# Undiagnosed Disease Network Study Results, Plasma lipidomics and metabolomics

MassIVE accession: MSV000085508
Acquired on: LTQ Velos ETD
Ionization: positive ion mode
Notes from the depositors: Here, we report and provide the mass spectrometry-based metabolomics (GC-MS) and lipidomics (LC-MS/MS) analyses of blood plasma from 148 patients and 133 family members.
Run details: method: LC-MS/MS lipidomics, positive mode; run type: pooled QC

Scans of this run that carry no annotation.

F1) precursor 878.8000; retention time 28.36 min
top (50-100%): [578.650; 579.606; 604.654; 605.640]
high (20-50%): [577.642; 861.913]
mid (5-20%): [576.647; 580.593; 581.642; 603.650]
low (0-5%): [575.644; 861.023]

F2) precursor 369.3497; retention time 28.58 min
top (50-100%): [243.220; 369.347]
high (20-50%): [135.109; 147.137; 161.154; 175.184; 189.161; 203.157; 233.225; 257.227; 259.253; 273.264; 287.273]
mid (5-20%): [229.189]

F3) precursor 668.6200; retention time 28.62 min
top (50-100%): [370.357; 371.308]
high (20-50%): [369.364]
mid (5-20%): [283.264; 311.307; 650.594; 651.547]

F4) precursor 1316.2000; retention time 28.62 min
top (50-100%): [1297.957; 1299.146]
mid (5-20%): [475.103; 492.688; 720.772; 912.116; 967.466; 1008.635; 1164.301; 1219.329; 1256.140; 1257.455; 1262.001; 1288.316]

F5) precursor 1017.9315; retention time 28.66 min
top (50-100%): [369.388; 370.395; 650.696]
high (20-50%): [648.711; 649.687]
mid (5-20%): [493.528; 494.506; 565.593; 566.582; 647.712]
low (0-5%): [662.790; 730.761; 738.865]

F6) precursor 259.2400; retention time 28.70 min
top (50-100%): [147.111; 203.204; 259.237]
high (20-50%): [133.107; 149.125; 161.159; 163.170; 175.168; 189.189]
mid (5-20%): [95.105; 109.094; 177.169; 217.169; 231.230]

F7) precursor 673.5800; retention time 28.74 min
top (50-100%): [303.345; 304.247]
low (0-5%): [305.232]

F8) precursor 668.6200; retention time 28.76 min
top (50-100%): [370.392; 371.427]
high (20-50%): [283.290; 311.319; 650.705]
mid (5-20%): [651.692]
low (0-5%): [312.116; 368.713; 609.474; 610.586; 632.788]

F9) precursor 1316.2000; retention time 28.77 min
top (50-100%): [1298.083]
high (20-50%): [1029.666; 1170.067; 1208.152; 1276.624; 1281.146; 1298.913]
mid (5-20%): [643.607; 657.768; 690.449; 1210.880; 1226.065; 1261.125; 1279.067]

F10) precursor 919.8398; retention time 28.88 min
top (50-100%): [620.610; 919.832]
high (20-50%): [603.626; 604.640; 619.650; 621.700; 900.989; 902.020]
mid (5-20%): [576.628; 636.943; 645.557; 646.665; 859.693; 902.936]

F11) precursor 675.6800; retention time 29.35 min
top (50-100%): [305.260; 306.240]
high (20-50%): [307.318]
mid (5-20%): [657.519]
low (0-5%): [369.357; 370.321]

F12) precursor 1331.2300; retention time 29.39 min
top (50-100%): [673.678; 680.645]
high (20-50%): [679.479; 813.447; 1054.875; 1114.081; 1144.182; 1191.686; 1246.832; 1270.893; 1279.167; 1284.994; 1312.840; 1313.890]

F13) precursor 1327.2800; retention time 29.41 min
top (50-100%): [1327.297]
high (20-50%): [1267.183]
mid (5-20%): [590.706; 729.078; 826.964; 909.693; 942.556; 973.548; 1073.007; 1196.520; 1197.925; 1300.719; 1308.625; 1323.361]

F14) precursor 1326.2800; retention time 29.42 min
top (50-100%): [674.932; 675.733; 676.535; 769.695; 959.232; 1156.391; 1271.644; 1290.468; 1308.267; 1310.393]
high (20-50%): [552.197; 778.884; 929.268; 1281.139]

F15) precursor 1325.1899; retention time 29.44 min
top (50-100%): [674.789; 1262.046; 1265.589]
high (20-50%): [522.667; 696.907; 822.916; 837.946; 841.002; 884.872; 1267.120; 1280.312; 1295.439; 1308.248; 1316.416]

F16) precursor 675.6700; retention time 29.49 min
top (50-100%): [305.290; 306.275; 675.665]
high (20-50%): [307.272]
low (0-5%): [370.385; 371.389]

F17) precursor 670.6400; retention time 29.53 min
top (50-100%): [303.233]
high (20-50%): [652.587; 653.597]
mid (5-20%): [283.216; 311.383; 369.145; 370.364; 371.352; 425.443; 541.164; 583.446; 610.386; 611.430; 612.415]

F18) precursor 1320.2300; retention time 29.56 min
top (50-100%): [1301.899; 1302.684]
high (20-50%): [661.518; 949.035; 1035.745; 1078.894; 1220.008; 1235.414; 1246.498; 1261.833]
mid (5-20%): [640.529; 901.590; 934.749; 1076.793]

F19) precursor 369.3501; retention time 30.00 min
top (50-100%): [135.104; 161.148; 189.184; 203.189; 233.246; 243.214; 257.184; 259.234; 287.213]
high (20-50%): [147.119; 149.131; 175.161; 215.172; 273.241]

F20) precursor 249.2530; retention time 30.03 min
top (50-100%): [132.129]
high (20-50%): [118.148]
mid (5-20%): [231.120]

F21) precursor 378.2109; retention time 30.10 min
top (50-100%): [97.064; 99.044; 113.060; 123.080; 164.104; 232.007; 360.280]
high (20-50%): [152.080; 163.168; 210.160; 276.144]

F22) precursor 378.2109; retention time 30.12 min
top (50-100%): [360.214; 361.197]
high (20-50%): [318.146; 319.134; 320.209]
mid (5-20%): [99.137; 101.133; 123.138; 141.129; 157.080; 290.243; 293.180; 337.220; 343.284]

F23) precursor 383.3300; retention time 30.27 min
top (50-100%): [383.326]
mid (5-20%): [365.261]
low (0-5%): [157.154; 247.210; 253.122; 295.133; 301.178; 309.209; 323.198; 325.153; 327.075; 337.243; 347.202; 366.186]

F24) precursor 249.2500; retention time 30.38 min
top (50-100%): [132.126]
high (20-50%): [118.138]
mid (5-20%): [231.146]

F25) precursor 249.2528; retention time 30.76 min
top (50-100%): [132.089]
high (20-50%): [118.108]
mid (5-20%): [231.122]

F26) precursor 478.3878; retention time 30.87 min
top (50-100%): [478.381]
high (20-50%): [460.377; 461.276]
mid (5-20%): [347.050; 393.069; 417.399; 418.226; 419.188; 420.236; 421.321; 433.425; 434.406; 442.340; 443.219]

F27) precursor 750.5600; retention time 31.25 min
top (50-100%): [283.263; 303.229; 750.569]
high (20-50%): [104.868; 122.999; 184.797; 219.771; 250.785; 286.919; 626.575; 668.831; 689.141; 690.497; 732.767]

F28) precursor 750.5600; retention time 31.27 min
top (50-100%): [731.974; 732.788]
high (20-50%): [665.289; 690.006; 690.865; 692.470; 733.603]
mid (5-20%): [618.568; 620.514; 676.588; 714.706; 715.498; 720.531; 741.813]

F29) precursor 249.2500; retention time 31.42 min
top (50-100%): [132.124]
high (20-50%): [118.117]
mid (5-20%): [231.140]

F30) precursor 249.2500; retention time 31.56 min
top (50-100%): [132.127]
high (20-50%): [118.118]
mid (5-20%): [231.119]
